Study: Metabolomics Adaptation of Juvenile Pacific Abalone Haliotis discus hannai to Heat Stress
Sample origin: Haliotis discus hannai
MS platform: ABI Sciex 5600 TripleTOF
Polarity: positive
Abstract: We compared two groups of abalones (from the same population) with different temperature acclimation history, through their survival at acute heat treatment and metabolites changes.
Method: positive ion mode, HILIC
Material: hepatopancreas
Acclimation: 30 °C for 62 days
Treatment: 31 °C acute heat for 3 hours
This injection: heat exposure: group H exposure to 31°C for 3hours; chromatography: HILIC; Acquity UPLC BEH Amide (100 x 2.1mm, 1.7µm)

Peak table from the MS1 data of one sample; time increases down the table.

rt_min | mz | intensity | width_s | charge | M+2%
5.00 | 559.090 | 4.3e3 | 3 | - | -
5.00 | 430.791 | 4.2e3 | 3 | - | -
5.00 | 772.651 | 3.9e3 | 4 | 1 | -
5.00 | 521.135 | 3.6e3 | 8 | - | -
5.00 | 770.673 | 3.6e3 | 3 | - | -
5.00 | 976.525 | 3.6e3 | 6 | - | -
5.00 | 194.903 | 3.6e3 | 3 | - | -
5.00 | 978.522 | 3.5e3 | 5 | 1 | -
5.00 | 816.563 | 3.5e3 | 5 | 1 | 41
5.00 | 1076.485 | 3.4e3 | 5 | 1 | 73
5.00 | 596.673 | 3.4e3 | 5 | 1 | 23
5.00 | 317.113 | 3.2e3 | 10 | 1 | -
5.00 | 874.587 | 3.2e3 | 5 | 1 | -
5.00 | 646.653 | 3.1e3 | 5 | 1 | 78
5.00 | 746.612 | 3.0e3 | 5 | - | -
5.00 | 914.532 | 2.8e3 | 5 | 1 | 64
5.00 | 610.692 | 2.8e3 | 3 | - | -
5.00 | 580.694 | 2.7e3 | 7 | - | -
5.00 | 668.734 | 2.6e3 | 3 | - | -
5.00 | 872.607 | 2.6e3 | 5 | - | -
5.00 | 838.609 | 2.5e3 | 6 | - | -
5.00 | 745.617 | 2.5e3 | 5 | - | -
5.00 | 827.587 | 2.4e3 | 5 | - | -
5.00 | 912.549 | 2.4e3 | 5 | - | -
5.00 | 1072.529 | 2.2e3 | 5 | - | -
5.00 | 680.649 | 2.1e3 | 5 | - | -
5.00 | 795.590 | 2.1e3 | 5 | - | -
5.00 | 808.624 | 2.1e3 | 5 | - | -
5.00 | 780.606 | 2.0e3 | 6 | - | -
5.00 | 1176.442 | 1.9e3 | 5 | 1 | 97
5.00 | 518.693 | 1.8e3 | 5 | - | -
5.00 | 626.677 | 1.8e3 | 5 | - | -
5.00 | 840.608 | 1.8e3 | 5 | 1 | 63
5.00 | 546.696 | 1.8e3 | 5 | 1 | -
5.00 | 590.609 | 1.8e3 | 5 | - | -
5.00 | 895.550 | 1.8e3 | 5 | - | -
5.00 | 566.703 | 1.7e3 | 3 | - | -
5.00 | 1070.548 | 1.7e3 | 4 | - | -
5.01 | 278.828 | 5.5e3 | 6 | - | -
5.01 | 313.077 | 4.4e3 | 3 | - | -
